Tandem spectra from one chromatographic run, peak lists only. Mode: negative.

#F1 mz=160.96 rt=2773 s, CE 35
m/z | Relative
89.03 | 16
101.97 | 4
112.91 | 9
114.76 | 7
115.80 | 3
119.01 | 5
124.88 | 69
125.87 | 3
131.03 | 18
132.13 | 3
132.93 | 7
142.81 | 4
160.99 | 100

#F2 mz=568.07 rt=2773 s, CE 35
m/z | Relative
207.05 | 17
303.95 | 15
347.89 | 100
348.94 | 4
498.59 | 5
500.86 | 12
521.03 | 5
521.89 | 5
524.55 | 6
525.20 | 64

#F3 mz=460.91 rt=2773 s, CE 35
m/z | Relative
160.97 | 7
218.92 | 11
392.86 | 6
402.81 | 100
403.91 | 19
413.81 | 7
414.83 | 8
415.93 | 4

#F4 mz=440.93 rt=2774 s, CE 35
m/z | Relative
160.99 | 9
162.93 | 10
218.86 | 100
219.99 | 16
220.97 | 82
286.84 | 17
288.58 | 6
372.84 | 22
373.89 | 6
394.14 | 4
395.05 | 8
396.74 | 6

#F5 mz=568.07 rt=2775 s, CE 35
m/z | Relative
207.06 | 18
304.06 | 17
347.79 | 83
498.92 | 4
500.67 | 11
520.82 | 8
521.78 | 5
525.19 | 100

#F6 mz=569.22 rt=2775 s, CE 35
m/z | Relative
207.11 | 6
304.10 | 6
347.82 | 40
348.91 | 7
500.72 | 4
525.12 | 100
526.18 | 15

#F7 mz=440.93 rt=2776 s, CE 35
m/z | Relative
160.83 | 10
162.86 | 11
218.84 | 100
219.89 | 15
220.91 | 95
221.90 | 3
286.89 | 18
288.96 | 7
371.62 | 4
372.75 | 24
373.72 | 4
394.18 | 6
394.84 | 9
396.69 | 10

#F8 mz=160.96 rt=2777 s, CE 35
m/z | Relative
71.04 | 3
92.96 | 3
94.02 | 2
113.00 | 16
115.01 | 3
115.86 | 3
117.06 | 7
124.94 | 47
130.87 | 8
131.98 | 3
160.91 | 100

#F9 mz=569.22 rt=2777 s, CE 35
m/z | Relative
207.10 | 5
218.98 | 3
304.11 | 5
347.80 | 32
348.96 | 5
521.68 | 3
525.12 | 100
526.14 | 13

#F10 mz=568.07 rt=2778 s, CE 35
m/z | Relative
206.94 | 10
304.16 | 14
347.81 | 76
500.53 | 9
520.92 | 5
522.21 | 5
525.15 | 100

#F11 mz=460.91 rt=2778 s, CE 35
m/z | Relative
160.84 | 4
218.92 | 12
392.81 | 6
402.78 | 100
403.92 | 16
413.85 | 6
414.91 | 6
415.79 | 4

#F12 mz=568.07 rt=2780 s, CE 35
m/z | Relative
207.04 | 20
218.98 | 5
304.02 | 11
322.64 | 3
347.83 | 100
500.90 | 7
521.26 | 7
522.19 | 5
525.15 | 96

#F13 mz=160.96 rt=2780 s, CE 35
m/z | Relative
84.90 | 4
86.81 | 4
88.95 | 5
96.81 | 4
99.91 | 3
113.03 | 8
115.02 | 2
115.93 | 6
124.83 | 51
126.11 | 7
127.02 | 4
133.06 | 2
134.11 | 6
142.92 | 2
144.03 | 3
160.92 | 100

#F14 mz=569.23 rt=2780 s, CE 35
m/z | Relative
207.02 | 6
304.11 | 5
347.82 | 43
348.91 | 5
500.55 | 3
521.75 | 3
524.02 | 3
525.14 | 100
526.31 | 13

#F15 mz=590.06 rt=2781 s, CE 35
m/z | Relative
207.06 | 62
304.13 | 80
305.20 | 10
391.06 | 5
427.15 | 5
448.79 | 91
449.72 | 10
452.60 | 5
462.83 | 6
464.70 | 5
520.00 | 10
522.84 | 100
529.19 | 7
531.88 | 53
533.06 | 11
541.65 | 6
542.76 | 26
543.78 | 15
544.79 | 11
547.00 | 17
568.96 | 6
571.34 | 7

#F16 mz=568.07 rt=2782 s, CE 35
m/z | Relative
207.07 | 17
303.99 | 15
347.83 | 100
500.57 | 11
520.85 | 6
522.20 | 8
523.02 | 3
525.10 | 70

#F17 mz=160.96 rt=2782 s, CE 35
m/z | Relative
80.76 | 5
86.68 | 3
89.18 | 7
93.06 | 3
97.95 | 2
112.88 | 14
115.93 | 8
117.90 | 6
124.99 | 28
131.01 | 25
131.91 | 6
142.91 | 10
160.91 | 100

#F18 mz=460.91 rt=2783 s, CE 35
m/z | Relative
160.92 | 4
218.99 | 9
393.02 | 5
402.77 | 100
403.90 | 13
413.80 | 5
414.73 | 5
415.88 | 8

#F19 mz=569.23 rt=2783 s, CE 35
m/z | Relative
206.96 | 9
303.93 | 8
347.87 | 67
348.86 | 10
500.67 | 4
523.26 | 3
524.45 | 4
525.09 | 100
526.19 | 12

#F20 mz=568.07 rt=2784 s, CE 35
m/z | Relative
207.09 | 12
304.02 | 15
347.87 | 100
348.94 | 4
467.13 | 4
498.98 | 3
500.82 | 10
520.97 | 4
521.94 | 4
522.86 | 5
525.13 | 33

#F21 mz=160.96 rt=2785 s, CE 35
m/z | Relative
86.88 | 6
100.80 | 3
112.92 | 8
114.70 | 3
116.94 | 7
124.84 | 52
126.90 | 8
131.12 | 9
142.97 | 5
160.89 | 100

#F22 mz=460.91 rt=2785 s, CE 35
m/z | Relative
160.89 | 5
218.91 | 12
392.81 | 4
402.79 | 100
403.87 | 17
413.96 | 6
415.77 | 4
416.76 | 4

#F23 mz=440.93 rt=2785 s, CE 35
m/z | Relative
160.91 | 14
163.04 | 6
218.85 | 100
219.90 | 19
220.83 | 100
286.86 | 15
288.95 | 8
370.95 | 4
371.83 | 5
372.73 | 24
373.78 | 6
394.78 | 7
395.70 | 3
396.85 | 7
421.16 | 4
422.63 | 3

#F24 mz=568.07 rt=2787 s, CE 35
m/z | Relative
207.00 | 18
218.97 | 4
304.04 | 15
347.83 | 100
498.78 | 4
499.87 | 6
500.88 | 8
509.07 | 4
520.62 | 4
525.13 | 21

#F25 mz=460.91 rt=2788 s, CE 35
m/z | Relative
160.92 | 5
218.93 | 7
392.81 | 5
402.81 | 100
403.81 | 13
413.80 | 4
414.90 | 4
415.90 | 7
416.72 | 4

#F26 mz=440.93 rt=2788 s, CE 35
m/z | Relative
160.93 | 12
162.89 | 9
218.82 | 100
219.82 | 12
220.91 | 89
221.94 | 5
286.81 | 19
288.96 | 12
356.88 | 3
365.95 | 3
371.87 | 5
372.81 | 24
395.04 | 7
396.01 | 3
396.79 | 9
397.97 | 3
420.96 | 4

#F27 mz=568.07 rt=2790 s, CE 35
m/z | Relative
206.97 | 19
304.12 | 15
347.90 | 100
349.02 | 3
407.13 | 4
498.66 | 3
499.85 | 3
500.79 | 7
520.37 | 4
521.62 | 5
525.28 | 10

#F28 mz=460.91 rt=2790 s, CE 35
m/z | Relative
160.97 | 5
218.85 | 11
392.68 | 3
402.82 | 100
403.75 | 18
413.79 | 6
414.77 | 5
415.74 | 5

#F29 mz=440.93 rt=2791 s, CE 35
m/z | Relative
160.95 | 11
162.95 | 8
218.89 | 100
219.89 | 14
220.89 | 75
286.90 | 11
288.80 | 6
372.79 | 16
373.95 | 5
395.01 | 8
396.81 | 5
422.79 | 4

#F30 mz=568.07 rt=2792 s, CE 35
m/z | Relative
207.04 | 14
218.90 | 4
304.09 | 17
347.86 | 100
348.97 | 3
407.20 | 7
500.61 | 11
506.40 | 3
508.76 | 5
510.74 | 4
521.73 | 4
522.64 | 3

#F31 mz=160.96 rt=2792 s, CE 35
m/z | Relative
70.78 | 4
82.68 | 3
88.72 | 5
92.86 | 5
100.96 | 7
112.91 | 20
124.90 | 88
129.08 | 3
130.91 | 3
133.03 | 10
134.05 | 8
141.99 | 4
144.87 | 3
160.87 | 100

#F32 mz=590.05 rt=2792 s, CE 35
m/z | Relative
207.07 | 50
304.06 | 89
305.03 | 10
448.90 | 100
449.99 | 9
452.85 | 9
462.72 | 13
496.74 | 8
498.80 | 8
502.76 | 6
520.75 | 6
522.31 | 32
522.92 | 74
530.33 | 7
531.93 | 73
532.88 | 10
541.77 | 8
543.16 | 38
544.10 | 7
545.86 | 5
546.83 | 8
567.12 | 10

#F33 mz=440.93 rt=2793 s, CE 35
m/z | Relative
161.03 | 12
162.79 | 11
218.91 | 100
219.88 | 17
220.94 | 83
222.01 | 3
286.85 | 20
288.82 | 6
304.56 | 4
370.77 | 4
371.73 | 5
372.75 | 20
373.79 | 7
394.98 | 9
396.01 | 3
396.79 | 9

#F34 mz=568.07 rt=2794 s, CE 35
m/z | Relative
206.95 | 22
219.00 | 6
303.97 | 18
347.82 | 100
348.64 | 5
407.18 | 19
432.89 | 3
467.01 | 4
500.75 | 8
521.02 | 7
521.96 | 5

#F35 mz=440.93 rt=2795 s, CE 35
m/z | Relative
160.99 | 13
163.02 | 8
218.85 | 100
219.83 | 18
220.87 | 79
221.95 | 3
286.89 | 17
288.89 | 12
371.59 | 4
372.73 | 26
373.89 | 8
394.66 | 10
395.44 | 3
396.62 | 8

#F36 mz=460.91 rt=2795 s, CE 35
m/z | Relative
160.97 | 4
218.84 | 12
392.82 | 5
402.82 | 100
403.82 | 13
413.94 | 5
416.77 | 5

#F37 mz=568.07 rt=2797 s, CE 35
m/z | Relative
206.93 | 19
304.05 | 18
324.87 | 4
347.82 | 100
407.03 | 15
500.73 | 8
520.68 | 3
521.58 | 5
524.78 | 5

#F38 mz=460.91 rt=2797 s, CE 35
m/z | Relative
160.86 | 4
218.95 | 8
393.11 | 4
402.79 | 100
403.77 | 12
413.76 | 5
414.65 | 5
415.78 | 6
416.65 | 6

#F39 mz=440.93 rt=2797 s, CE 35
m/z | Relative
160.96 | 10
162.84 | 8
218.89 | 100
219.92 | 15
220.91 | 71
221.87 | 4
286.94 | 15
288.93 | 10
327.12 | 3
372.05 | 3
372.90 | 26
373.87 | 4
394.76 | 5
395.86 | 4
396.85 | 10
397.90 | 4

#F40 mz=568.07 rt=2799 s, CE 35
m/z | Relative
207.00 | 18
218.85 | 6
304.02 | 16
347.82 | 100
349.01 | 3
407.04 | 9
498.58 | 6
500.71 | 4
510.82 | 3
520.70 | 4
521.70 | 5
522.51 | 5
524.81 | 3

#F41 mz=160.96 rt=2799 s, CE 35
m/z | Relative
74.00 | 1
80.84 | 2
100.79 | 3
113.01 | 7
114.90 | 7
124.91 | 39
125.93 | 11
126.67 | 3
131.06 | 16
133.16 | 2
141.00 | 3
142.90 | 7
160.99 | 100

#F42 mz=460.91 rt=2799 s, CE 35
m/z | Relative
218.87 | 7
402.79 | 100
403.97 | 15
413.79 | 4
414.59 | 6
415.71 | 5
416.53 | 5

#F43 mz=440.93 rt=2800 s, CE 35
m/z | Relative
160.91 | 11
162.96 | 9
218.79 | 100
219.88 | 15
220.86 | 78
286.97 | 14
288.93 | 5
371.28 | 4
372.59 | 22
394.69 | 8
396.70 | 4

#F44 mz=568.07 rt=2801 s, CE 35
m/z | Relative
206.98 | 16
218.87 | 4
304.04 | 17
347.82 | 100
407.20 | 9
500.09 | 4
500.76 | 5
508.87 | 5
510.82 | 3
521.78 | 5
525.12 | 4

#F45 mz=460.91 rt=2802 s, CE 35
m/z | Relative
161.04 | 5
218.83 | 10
392.93 | 4
402.85 | 100
403.82 | 17
413.86 | 5
414.74 | 3
415.84 | 4

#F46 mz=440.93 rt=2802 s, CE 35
m/z | Relative
160.93 | 13
162.65 | 7
218.88 | 100
219.93 | 15
220.89 | 92
221.90 | 5
286.80 | 17
288.95 | 9
303.93 | 4
371.06 | 3
371.80 | 4
372.77 | 15
373.81 | 5
393.71 | 4
394.75 | 10
396.32 | 6

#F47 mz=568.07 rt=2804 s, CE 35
m/z | Relative
207.09 | 21
304.10 | 19
322.81 | 5
347.85 | 100
407.00 | 3
498.90 | 5
500.71 | 9
510.82 | 3
520.78 | 4
521.90 | 10
524.58 | 6

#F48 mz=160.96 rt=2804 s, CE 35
m/z | Relative
58.94 | 5
89.06 | 7
92.87 | 3
98.98 | 5
100.81 | 6
113.05 | 6
115.10 | 4
116.78 | 4
124.92 | 63
130.10 | 2
130.92 | 12
143.03 | 3
160.87 | 100

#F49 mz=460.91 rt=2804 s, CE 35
m/z | Relative
218.95 | 9
392.75 | 4
402.83 | 100
403.88 | 14
413.96 | 7
414.90 | 6
415.87 | 7
416.73 | 3

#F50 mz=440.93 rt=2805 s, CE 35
m/z | Relative
160.85 | 12
162.92 | 11
218.83 | 100
219.99 | 25
220.92 | 82
221.83 | 7
286.91 | 19
288.86 | 9
304.83 | 3
356.84 | 3
371.74 | 11
372.75 | 19
373.73 | 4
380.84 | 4
393.19 | 3
394.12 | 5
394.97 | 5
395.89 | 4
396.65 | 6
397.95 | 6
422.61 | 3

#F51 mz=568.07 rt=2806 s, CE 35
m/z | Relative
207.01 | 16
304.05 | 15
347.83 | 100
500.74 | 7

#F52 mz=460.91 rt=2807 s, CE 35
m/z | Relative
218.96 | 11
393.01 | 5
402.80 | 100
403.73 | 16
413.81 | 6
414.84 | 5
415.81 | 5
416.80 | 5

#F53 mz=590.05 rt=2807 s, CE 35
m/z | Relative
207.04 | 52
208.02 | 15
279.10 | 6
303.98 | 74
304.93 | 14
390.98 | 5
448.95 | 83
450.06 | 7
453.18 | 5
463.00 | 8
496.77 | 5
520.75 | 26
521.85 | 16
522.78 | 100
531.83 | 65
533.01 | 18
541.96 | 9
542.89 | 19
543.78 | 7
544.97 | 12
545.83 | 12
547.26 | 8

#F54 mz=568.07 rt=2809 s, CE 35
m/z | Relative
206.88 | 16
219.06 | 4
304.09 | 15
347.85 | 100
348.92 | 4
432.30 | 3
500.72 | 12
520.46 | 4
521.22 | 3
521.93 | 6
524.71 | 3

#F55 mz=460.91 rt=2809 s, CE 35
m/z | Relative
161.03 | 4
218.91 | 8
392.91 | 5
402.83 | 100
403.79 | 15
414.14 | 7
415.17 | 5
415.96 | 5

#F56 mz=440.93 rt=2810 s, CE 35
m/z | Relative
160.86 | 16
162.91 | 7
218.86 | 100
219.85 | 17
220.88 | 85
221.97 | 5
286.82 | 16
288.99 | 9
304.99 | 3
372.20 | 4
372.87 | 15
394.82 | 4
395.82 | 5
396.91 | 5
397.89 | 7
421.00 | 5

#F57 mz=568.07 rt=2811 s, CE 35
m/z | Relative
207.03 | 26
218.79 | 6
304.03 | 12
347.85 | 100
500.80 | 14
510.79 | 3
520.74 | 4
521.87 | 3
522.82 | 4

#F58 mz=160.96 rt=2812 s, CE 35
m/z | Relative
88.91 | 3
90.84 | 2
100.82 | 3
112.85 | 5
114.89 | 1
116.92 | 2
124.83 | 38
125.87 | 2
131.01 | 5
132.72 | 2
143.07 | 3
160.94 | 100

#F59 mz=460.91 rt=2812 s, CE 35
m/z | Relative
160.95 | 5
218.93 | 13
392.90 | 4
402.83 | 100
403.87 | 17
413.85 | 5
414.73 | 7
415.75 | 6
416.53 | 4

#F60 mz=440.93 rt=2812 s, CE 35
m/z | Relative
160.89 | 11
162.86 | 7
218.93 | 100
219.96 | 22
220.95 | 75
221.85 | 4
286.81 | 16
288.82 | 6
371.44 | 6
372.78 | 15
373.68 | 4
394.89 | 8
395.71 | 7
396.57 | 8

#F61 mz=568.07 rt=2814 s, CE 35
m/z | Relative
206.98 | 18
218.94 | 4
304.05 | 16
347.83 | 100
416.57 | 4
432.75 | 3
500.78 | 10
510.88 | 4
520.81 | 4
521.77 | 9
522.69 | 4
525.09 | 3

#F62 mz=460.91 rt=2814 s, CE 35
m/z | Relative
160.87 | 4
207.11 | 4
218.93 | 14
392.90 | 5
402.80 | 100
403.86 | 14
413.76 | 7
414.71 | 6
415.85 | 7

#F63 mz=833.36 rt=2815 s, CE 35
m/z | Relative
462.88 | 3
589.90 | 20
591.97 | 7
599.23 | 100
600.24 | 21
671.63 | 3
710.81 | 4
763.92 | 4
765.29 | 4
786.02 | 6
786.93 | 9
787.82 | 4
795.95 | 3
800.17 | 3
801.20 | 3

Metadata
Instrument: Thermo Scientific LTQ FT
Repository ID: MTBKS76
